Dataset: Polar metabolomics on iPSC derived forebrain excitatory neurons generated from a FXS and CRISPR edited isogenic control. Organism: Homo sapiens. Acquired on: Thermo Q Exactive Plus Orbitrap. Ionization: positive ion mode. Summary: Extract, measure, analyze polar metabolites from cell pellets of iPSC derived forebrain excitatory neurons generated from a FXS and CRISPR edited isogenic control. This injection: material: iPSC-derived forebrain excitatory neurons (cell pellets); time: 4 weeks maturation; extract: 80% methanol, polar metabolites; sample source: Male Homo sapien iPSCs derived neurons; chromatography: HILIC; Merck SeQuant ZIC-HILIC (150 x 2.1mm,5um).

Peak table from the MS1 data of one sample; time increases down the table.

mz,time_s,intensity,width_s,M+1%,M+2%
110.060,174,1.0e5,58,-,-
107.071,174,5.2e4,12,-,-
252.049,174,4.1e4,16,-,-
208.181,175,4.5e4,20,-,-
208.170,175,4.2e4,13,-,-
158.986,175,3.7e4,16,-,-
118.091,177,7.0e4,10,-,-
207.018,177,5.7e4,146,-,-
101.060,177,3.6e4,17,-,-
330.059,177,3.5e4,13,-,-
270.243,177,3.5e4,19,-,-
206.139,178,1.8e5,23,-,-
126.078,178,9.3e4,19,-,-
208.097,178,7.7e4,26,-,-
402.358,178,4.7e4,28,-,-
169.086,178,4.3e4,13,-,-
184.133,178,4.3e4,16,-,-
163.133,178,4.1e4,23,-,-
130.098,178,3.9e4,17,-,-
102.067,178,3.4e4,10,-,-
200.165,178,3.3e4,13,-,-
195.113,180,4.0e4,36,-,-
225.111,181,1.7e5,17,-,-
633.171,181,6.3e4,46,-,-
199.108,181,3.8e4,17,-,-
117.074,183,5.9e4,42,-,-
221.017,183,4.4e4,13,-,-
296.044,183,3.7e4,16,-,-
304.300,184,4.4e5,32,-,-
298.097,184,1.2e5,19,-,-
133.101,184,4.0e4,48,-,-
444.065,185,9.5e4,52,-,-
96.045,185,8.6e4,124,-,-
132.089,185,4.5e4,71,-,-
663.454,185,3.9e4,20,-,-
118.069,185,3.6e4,14,-,-
178.109,187,9.1e4,64,-,-
238.199,187,4.3e4,19,-,-
171.186,188,1.5e5,32,-,-
74.080,188,4.8e4,17,-,-
178.072,188,4.7e4,20,-,-
131.082,188,4.5e4,27,-,-
104.037,188,4.1e4,7,-,-
171.138,188,4.1e4,23,-,-
121.105,188,3.9e4,29,-,-
296.258,188,3.8e4,33,-,-
187.108,188,3.4e4,13,-,-
183.102,188,3.0e4,13,-,-
232.108,190,4.6e4,30,-,-
168.102,191,5.3e4,93,-,-
222.098,191,3.2e4,12,-,-
144.138,191,3.2e4,22,-,-
305.303,194,1.1e5,27,-,-
105.104,194,7.1e4,27,-,-
205.108,194,4.6e4,29,-,-
196.108,194,4.3e4,22,-,-
184.108,194,3.8e4,19,-,-
192.088,194,3.8e4,19,-,-
187.098,194,3.8e4,13,-,-
146.060,194,3.7e4,12,-,-
295.227,194,3.6e4,12,-,-
139.123,196,1.8e5,169,-,-
208.154,196,1.8e5,26,-,-
283.165,196,5.0e4,23,-,-
314.180,196,4.4e4,36,-,-
238.180,196,3.4e4,7,-,-
355.063,197,2.7e5,16,25,-
186.222,197,8.2e4,25,-,-
196.119,197,5.2e4,27,-,-
212.086,197,4.6e4,19,-,-
113.091,197,4.5e4,29,-,-
259.108,197,4.3e4,17,-,-
221.186,197,3.1e4,14,-,-
470.144,198,1.9e5,6,-,-
428.275,198,8.3e4,56,-,-
124.052,198,6.8e4,13,-,-
118.081,198,6.5e4,9,-,-
105.070,198,6.4e4,17,-,-
235.119,198,5.3e4,9,-,-
133.097,198,5.1e4,19,-,-
167.118,198,5.0e4,100,-,-
132.081,198,4.6e4,41,-,-
111.044,198,3.8e4,22,-,-
176.107,198,3.7e4,35,-,-
178.114,200,1.3e5,46,-,-
97.040,200,8.9e4,22,-,-
254.079,200,6.4e4,14,-,-
72.045,200,5.4e4,39,-,-
149.096,200,4.7e4,10,-,-
176.118,200,4.3e4,10,-,-
120.066,200,4.2e4,25,-,-
202.144,200,3.9e4,25,-,-
165.139,200,3.8e4,14,-,-
147.081,200,3.7e4,9,-,-
284.197,201,7.6e4,74,-,-
142.123,201,6.6e4,97,-,-
264.196,201,4.5e4,58,-,-
90.055,201,3.5e4,20,-,-
250.107,203,4.0e5,33,21,-
196.133,203,1.2e5,55,-,-
